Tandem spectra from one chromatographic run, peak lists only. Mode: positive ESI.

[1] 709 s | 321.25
200.0343   24; 180.1369   4; 168.9603   69; 165.9821   100; 151.1278   22; 135.0164   56; 107.1372   2; 96.9276   3

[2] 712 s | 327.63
312.9002   6; 309.0687   100; 296.2112   12; 295.0267   9; 286.0470   10; 280.8677   10; 272.0586   10; 256.3221   10; 246.1741   13; 234.1772   13; 233.1941   18; 226.1517   13; 217.1908   4; 203.1938   5; 199.1890   19; 192.0042   9; 190.1129   10; 173.1815   4; 172.0151   11; 153.1236   6; 152.1046   4; 130.1659   6

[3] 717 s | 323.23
305.0403   3; 291.7689   5; 202.0946   26; 201.2441   12; 200.2202   3; 171.0913   61; 170.0815   31; 169.0472   8; 167.9893   21; 167.0442   28; 165.9407   100; 153.1126   29; 152.0442   7; 151.0864   3; 143.0974   3; 141.1703   2; 137.0783   8; 136.0863   12; 135.0723   71; 116.9663   3; 109.0765   8; 107.1293   4

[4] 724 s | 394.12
377.3315   2; 376.2471   100; 358.1396   22; 357.4093   5

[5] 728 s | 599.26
567.4675   100; 566.8098   31; 535.1497   7; 373.0934   33; 372.3806   6; 188.0968   16

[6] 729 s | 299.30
280.9465   2; 267.7711   2; 202.0626   30; 170.9545   69; 170.1956   15; 168.0700   19; 167.1604   16; 165.9965   100; 153.0807   21; 143.0508   3; 137.0004   7; 136.1208   9; 135.0317   65; 107.1340   3; 93.1175   3

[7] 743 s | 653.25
635.3490   100; 634.4576   20; 626.7239   30; 619.9840   40; 617.5782   21; 608.9563   24; 595.2028   40; 582.3604   10; 553.7099   26; 540.7091   9; 537.3944   16; 526.3400   39; 519.7112   27; 516.4575   33; 494.9552   23; 491.8782   17; 450.8024   49; 430.8844   10; 407.1011   18; 344.3501   7; 340.9093   18; 299.1030   24

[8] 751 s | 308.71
291.1992   20; 290.2534   100; 277.2855   12; 273.0270   5; 262.2513   3; 260.1467   7; 254.1015   8; 248.3117   12; 235.0923   12; 233.9382   7; 207.2479   17; 202.2370   11; 179.0957   6; 172.9052   17; 168.1015   4; 167.1459   20; 164.0753   4; 159.0209   21; 151.0587   51; 135.1324   40; 124.0052   11; 106.8738   6

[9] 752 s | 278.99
263.9724   42; 261.1446   73; 255.7426   100; 254.7730   93; 251.7768   38; 251.1136   53; 242.9097   51; 241.9125   26; 241.1059   53; 232.9417   48; 219.2061   95; 202.0921   33; 191.9539   54; 179.1761   14; 165.9789   51; 157.1527   34; 146.8145   25; 143.0428   94; 141.1290   29; 140.0268   33; 118.9826   27; 106.1159   24

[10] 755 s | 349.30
340.3577   5; 331.2353   100; 318.3863   3; 313.1062   7; 305.9456   2; 305.0278   4; 294.8662   2; 279.0292   23; 277.1140   2; 273.0636   4; 272.0111   2; 251.1421   11; 239.0662   6; 232.8878   16; 209.0549   2; 207.0372   4; 192.8804   5

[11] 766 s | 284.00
266.2610   49; 250.1737   4; 169.1067   26; 156.1257   29; 153.1162   6; 151.0126   100; 141.0284   11; 135.0841   54; 117.0481   12; 107.0588   7; 97.0693   14; 93.0918   27; 85.0823   4

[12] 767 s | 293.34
276.1672   100; 275.2006   30; 257.1675   3; 249.2413   15; 235.2362   2; 171.2084   3; 166.1555   2; 156.9756   3; 100.9125   4

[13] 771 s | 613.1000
594.3450   4; 581.3198   100; 580.6454   12; 540.8033   2; 426.9602   3; 373.0417   31; 342.1699   3

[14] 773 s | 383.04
367.8716   7; 365.2372   14; 364.3371   6; 363.2971   3; 347.0884   100; 345.1809   20; 329.2288   8; 326.1897   3; 283.0294   2; 262.0853   11; 178.9602   5

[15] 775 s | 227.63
213.1356   96; 195.0989   6; 186.2180   55; 184.9504   58; 183.9128   49; 183.1879   46; 181.2248   22; 171.1498   100; 168.8387   37; 167.0449   24; 166.1251   10; 163.2042   5; 159.0688   55; 155.0922   26; 153.0397   19; 148.8343   13; 135.0334   51; 112.9758   23; 104.8480   12; 90.9278   9; 88.0629   85

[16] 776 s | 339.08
321.1934   31; 308.2523   6; 304.3067   5; 258.1218   2; 217.1111   24; 199.8376   97; 186.0826   10; 169.0812   68; 165.9372   100; 151.0071   22; 140.9668   3; 139.8925   7; 135.0432   48

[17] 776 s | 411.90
396.2366   11; 394.3062   5; 393.2612   20; 388.3056   18; 382.1747   4; 379.1226   5; 375.9512   8; 374.8365   4; 373.2464   26; 366.6860   9; 355.2127   10; 354.1498   5; 331.2138   13; 318.0555   15; 292.8421   4; 283.1351   7; 278.8885   16; 275.9359   20; 266.0302   100; 249.0718   5; 169.8510   11; 128.1191   13

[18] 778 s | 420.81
411.9135   83; 403.2853   32; 402.2621   100; 390.2394   41; 389.2319   42; 387.8120   22; 382.8235   42; 379.1170   48; 371.6990   53; 371.0252   32; 361.1737   22; 351.9357   38; 342.2028   42; 336.1722   30; 332.1626   21; 320.9147   37; 315.9111   22; 291.2994   54; 289.9716   17; 289.1795   99; 277.8243   69; 173.9897   41

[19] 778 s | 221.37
219.1262   6; 210.1056   16; 206.2054   13; 202.9517   100; 193.0235   32; 191.9998   27; 185.1497   16; 175.0894   73; 166.0235   54; 165.0045   76; 161.0814   63; 159.9641   6; 151.1235   20; 138.0771   38; 129.1638   61; 124.8277   57; 109.0974   12; 107.9566   37; 82.0984   6

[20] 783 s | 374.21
356.0976   38; 342.2997   100; 341.6763   20; 324.3181   57; 323.7050   8; 290.3147   6; 282.0261   8; 274.2110   5; 272.0623   11; 270.1721   4; 268.1592   5; 260.0960   9; 256.0524   8; 243.1736   5; 242.0572   11; 234.1496   9; 230.0750   7; 227.7756   5; 220.2271   20; 216.0691   11; 208.9409   5; 204.0750   13

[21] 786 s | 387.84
372.9763   11; 371.9915   100; 370.3503   6; 369.3399   41; 356.3016   54; 351.3409   6; 331.8998   6; 330.9620   10; 327.3891   6; 325.6650   17; 316.1476   6; 311.2722   8; 302.2210   23; 291.1353   6; 288.3386   12; 272.8091   6; 266.3235   14; 240.8675   6; 232.0433   5; 228.0094   7; 219.8503   8; 189.9990   6

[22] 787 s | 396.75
395.0019   6; 388.1678   5; 379.1821   22; 377.9746   100; 376.1517   6; 361.3299   10; 360.4405   4; 346.1451   6; 337.2219   4; 334.3712   9; 314.9235   9; 298.9575   5; 298.1252   12; 290.8307   6; 272.3159   5; 265.0333   6; 256.1735   10; 212.1632   8; 198.7882   3; 189.0712   6; 152.1535   3; 147.1508   8

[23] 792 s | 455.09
437.1110   52; 436.2627   13; 401.0639   12; 347.1969   12; 321.1000   100; 290.2458   14; 169.1474   4; 166.0547   7

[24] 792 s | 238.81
224.1793   100; 211.2688   75; 197.0996   32; 195.1110   18; 169.0661   13; 165.0892   11; 96.1281   12

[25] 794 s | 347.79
343.8530   19; 329.2315   35; 318.8634   12; 310.8061   23; 291.1555   20; 289.1697   42; 288.2076   37; 285.1883   18; 276.1456   15; 273.0117   32; 266.7161   16; 259.1608   53; 250.9434   20; 240.7601   13; 240.0780   30; 239.1415   86; 223.2656   18; 219.2599   75; 209.0576   100; 177.2233   26; 152.8955   20; 139.8922   13

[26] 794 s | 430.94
413.0515   62; 412.1571   17; 403.2277   2; 395.2126   4; 392.8798   3; 392.0759   4; 391.1842   5; 377.1978   14; 348.1891   5; 333.9304   3; 333.0901   5; 332.2612   4; 323.0001   12; 316.2583   3; 299.9596   2; 297.3047   100; 296.6846   52; 266.2065   28; 245.9657   3; 199.8019   3; 168.9446   5; 135.0827   6

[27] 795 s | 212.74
195.1374   30; 194.0644   100; 193.0347   10; 185.1255   97; 170.2045   75; 141.1415   67; 130.1636   34; 119.1047   16; 109.8920   44; 95.1281   50; 72.9434   10

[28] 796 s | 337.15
319.2783   100; 303.0968   46; 222.2647   3; 217.2203   2

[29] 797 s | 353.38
335.2601   100; 316.9628   13; 315.3254   5; 291.1509   6; 282.9550   4; 271.0258   2; 253.1486   13; 235.1301   39; 227.0893   3; 226.0182   4; 195.0325   6; 175.1202   2

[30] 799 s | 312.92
306.3079   14; 295.2634   65; 285.1335   77; 281.8264   31; 280.2592   57; 271.2128   11; 267.0067   100; 264.1165   20; 245.1909   18; 240.1789   24; 206.9758   16; 204.9956   25; 198.9028   42; 198.1327   21; 190.8334   10; 190.2128   18; 188.0131   63; 179.0709   38; 167.1735   34; 155.0649   30; 146.9017   15; 121.9690   12

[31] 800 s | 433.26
415.0166   89; 414.3722   31; 400.3048   3; 396.9382   4; 379.1593   7; 377.1399   16; 375.2263   6; 373.3697   2; 347.0641   3; 323.0516   8; 298.7350   17; 297.0619   100; 267.9817   4; 266.9539   3; 266.0333   27; 166.1644   5; 151.1298   2

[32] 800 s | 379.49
370.0013   29; 363.1764   10; 361.9887   5; 361.0107   9; 354.7829   5; 354.0641   35; 347.3006   9; 345.3117   8; 344.2538   3; 339.7233   8; 335.3001   7; 319.3497   4; 305.1538   3; 265.7341   3; 261.7717   3; 226.1629   6; 205.1833   29; 188.0646   100; 173.1442   5; 170.1833   32; 169.1207   3; 138.1538   5

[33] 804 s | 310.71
301.6783   51; 298.6988   15; 295.1297   11; 294.2076   18; 285.9545   22; 274.0272   7; 263.8982   7; 261.7443   10; 253.0139   15; 250.8411   11; 236.2260   100; 234.1911   34; 231.2569   18; 204.0935   6; 195.0278   7; 169.1754   8; 164.1961   15; 152.8976   12; 152.0042   10; 148.1637   10; 135.1713   29; 132.1038   22

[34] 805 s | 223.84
209.0276   35; 206.0360   33; 205.2490   16; 200.7732   12; 200.0919   51; 193.1676   6; 191.9760   11; 185.9273   25; 181.9305   41; 176.0944   20; 168.0095   100; 165.9416   13; 152.9677   8; 149.8542   33; 146.0204   13; 136.8520   33; 134.9303   8; 125.0362   33; 116.9276   4

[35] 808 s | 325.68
319.8105   21; 307.1983   100; 294.1490   12; 288.9410   50; 283.1729   28; 281.0530   17; 271.0817   8; 269.1802   33; 266.2237   15; 265.1051   21; 255.9792   15; 200.9351   20; 200.2489   16; 198.1091   20; 197.0500   19; 178.0563   19; 176.2124   37; 151.1157   10; 142.8822   65; 129.0609   21; 127.0959   13; 119.0953   10

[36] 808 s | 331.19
313.0060   100; 312.3657   16; 294.7338   7; 204.9251   11

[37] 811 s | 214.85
199.2355   7; 198.1055   7; 197.2006   100; 192.0437   8; 187.1384   47; 185.2196   12; 178.8590   2; 165.0748   22; 159.0534   43; 148.0527   17; 135.1613   9; 126.0719   63; 121.1614   7; 107.1298   14; 102.0581   8; 98.1285   3; 80.9933   3; 79.0445   4

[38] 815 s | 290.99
282.2477   5; 276.0919   5; 273.0584   100; 263.0790   15; 262.1714   5; 254.7329   26; 249.1985   13; 248.2464   6; 245.0129   4; 231.0480   4; 221.0824   10; 217.1920   11; 207.9118   4; 192.2278   16; 191.1566   6; 185.1086   7; 176.9745   13; 171.0565   4; 165.1863   5; 149.0291   13; 140.9789   11; 131.1621   21

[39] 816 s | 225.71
224.1965   5; 208.0193   4; 207.0986   19; 198.8514   2; 197.9776   4; 197.0876   4; 193.9736   6; 184.0998   5; 182.1071   19; 181.0801   2; 168.9210   3; 157.1655   16; 139.0960   2; 114.1030   5; 110.9745   3; 105.1034   100; 98.0174   4

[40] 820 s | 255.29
237.0116   3; 205.1379   100; 162.9601   2; 135.1258   10; 107.0931   4; 95.0537   13; 81.0757   5

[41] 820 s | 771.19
753.3771   19; 752.0472   6; 740.2069   4; 739.2203   100; 725.3334   3; 702.2825   3; 670.4709   3; 658.3188   2; 637.3474   2; 621.7930   2; 545.1293   61; 544.4573   19; 527.1538   7; 496.2096   2; 482.2529   3; 374.2206   5

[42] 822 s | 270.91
263.0174   11; 253.2962   100; 249.1981   18; 239.2837   23; 235.0547   10; 229.2216   18; 227.0655   12; 214.8437   13; 212.1937   15; 207.2021   11; 203.0078   77; 200.1824   13; 197.1266   18; 191.2351   15; 184.2161   20; 177.1409   27; 169.0424   16; 167.0584   15; 161.0030   18; 147.1077   16; 142.9019   40; 134.9879   38

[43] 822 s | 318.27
308.6646   2; 238.1946   100; 236.1170   5; 224.2182   4; 223.1442   3; 222.2816   3; 196.2059   4; 195.0034   2; 181.9472   2; 173.0758   11; 172.0552   32; 170.1272   8; 168.1538   3; 160.0515   20; 159.0666   45; 158.0726   98; 145.0478   6; 144.1376   3

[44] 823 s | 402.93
393.2605   4; 384.9878   21; 384.2663   13; 371.2700   2; 341.3550   3; 320.9346   17; 290.0427   100; 264.0093   14; 257.1732   2; 169.0110   5; 151.1507   3

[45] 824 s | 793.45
762.5428   3; 761.4432   11; 760.8397   3; 750.1949   5; 736.2926   28; 735.4221   100; 734.7621   24; 720.3582   5; 708.3788   7; 694.2380   7; 692.0953   4; 687.2828   10; 677.4216   13; 676.2745   55; 671.3503   8; 567.1933   16; 536.2222   5; 535.2758   14; 534.3624   5; 533.3551   19; 531.3785   5; 378.2493   4

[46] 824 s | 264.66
256.2573   67; 255.1614   53; 250.0873   40; 246.2977   100; 236.2259   46; 235.1655   36; 234.2508   17; 209.1404   13; 208.1982   14; 205.0682   24; 204.1459   10; 200.1665   45; 194.0052   36; 190.7809   26; 162.8304   10; 157.1921   10; 149.8876   12; 109.1468   12

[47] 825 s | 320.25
240.2100   5; 239.1390   9; 238.1720   100; 236.1965   2; 223.2271   4; 198.1128   8; 196.2035   3; 184.2047   3; 172.1908   27; 170.1204   4; 160.1148   18; 159.0754   42; 158.0355   91; 145.1527   6; 144.1820   3

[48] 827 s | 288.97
271.0310   100; 256.1788   8; 253.1838   24; 247.0883   7; 236.0876   9; 234.8983   9; 231.2048   48; 227.2157   9; 225.0906   13; 223.2570   8; 220.9511   9; 217.1628   7; 215.0461   13; 205.2348   8; 203.1070   6; 187.0072   15; 181.0244   6; 175.0124   13; 161.0330   15; 151.9580   8; 143.0162   7; 131.1326   7

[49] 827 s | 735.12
692.3671   9; 671.2659   100; 567.1763   14; 535.1799   10

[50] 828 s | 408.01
397.9681   3; 391.8992   3; 390.7856   2; 389.9963   100; 377.0869   4; 376.4157   42; 372.0865   8; 371.2803   9; 358.1347   35; 349.3864   6; 347.1649   4; 336.0174   6; 325.8414   8; 261.1294   4; 237.0437   3; 234.0966   8; 203.9850   6; 169.9415   2; 138.0511   4

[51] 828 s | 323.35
305.1023   2; 291.8027   2; 200.0091   21; 168.9274   66; 166.0600   100; 150.9958   22; 141.1882   4; 135.0146   59

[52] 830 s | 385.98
377.1241   16; 376.3027   4; 370.0125   77; 367.4431   6; 366.8139   3; 361.0735   7; 354.6683   7; 354.0247   78; 349.2130   6; 346.9984   7; 309.3304   3; 273.1678   4; 263.2877   4; 262.1960   12; 228.0054   6; 226.8782   22; 204.9302   51; 198.8242   6; 188.0095   100; 173.0587   5; 170.1514   60; 138.1127   17

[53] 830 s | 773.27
754.2396   7; 741.3657   2; 740.2748   100; 739.4617   12; 645.1398   2; 545.9497   78; 544.9551   40; 528.0252   3; 374.9653   9; 374.1442   14; 373.3073   3

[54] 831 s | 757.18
739.5215   6; 738.9128   4; 725.3917   100; 724.7357   24; 723.6761   4; 693.4232   5; 692.3115   3; 690.1183   4; 674.1085   3; 644.3774   3; 643.7437   3; 630.0556   5; 545.1378   23; 544.3145   5; 530.8364   15; 529.9115   5; 374.1755   2; 373.1806   2; 359.9703   17; 342.1973   5

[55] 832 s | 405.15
387.2266   100; 386.3914   15; 369.2748   6; 355.9306   4; 351.4114   3; 323.3226   8; 322.3479   5; 321.1841   6; 292.2336   30; 291.2725   13; 289.9922   13; 284.0444   32; 266.1409   15; 261.1837   2; 250.1375   52; 242.2908   2; 232.2606   6; 169.0184   10; 168.1545   2; 150.9482   10; 135.0950   2

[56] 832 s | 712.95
694.1639   84; 677.8218   79; 667.6993   36; 663.2476   52; 649.0012   72; 640.1600   42; 596.2500   15; 561.0363   11; 551.3425   56; 532.8324   13; 519.0748   17; 506.6080   10; 488.1148   23; 444.3477   12; 388.1300   22; 385.1724   25; 382.9915   22; 373.2824   9; 359.0633   19; 354.2374   21; 287.1890   100; 273.1933   19

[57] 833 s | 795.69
763.3103   4; 762.4083   14; 738.3440   8; 737.3811   41; 736.3842   100; 735.4625   36; 709.5127   7; 695.4207   7; 693.3096   6; 688.4455   6; 678.4401   14; 677.2990   42; 676.3563   10; 672.3978   9; 569.3704   4; 568.3277   16; 567.2151   4; 537.3481   4; 536.4241   13; 535.5591   7; 534.4097   11; 533.2983   7

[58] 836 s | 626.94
617.0142   60; 608.6279   86; 598.7249   39; 594.5720   70; 590.6164   58; 584.0975   27; 583.3160   25; 582.6704   44; 566.3155   49; 565.2816   32; 537.9977   33; 535.2427   26; 485.4998   29; 469.1085   36; 420.0390   46; 419.3566   100; 403.7538   56; 400.1301   46; 339.9872   32; 276.9483   41; 207.0671   38; 196.0613   72

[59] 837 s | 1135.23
1071.1672   100; 1070.2676   41; 1069.5956   15

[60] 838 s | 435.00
419.0037   7; 417.3227   27; 416.2235   98; 415.4759   38; 412.7851   11; 403.0271   100; 399.1464   24; 398.4722   14; 385.2693   20; 373.0257   7; 336.9937   9; 299.1203   22; 298.1645   15; 297.1775   6; 284.2559   9; 266.9418   17; 265.9287   51; 250.0121   7; 230.2518   6; 200.1489   10; 166.9810   8; 150.9592   9

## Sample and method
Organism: Hyalidium penicilliforme
Instrument: LTQ Advantage Max spectrometer
Sample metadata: method: LTQ Advantage Max
Data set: Cyanobacteria, Hyalidium penicilliforme
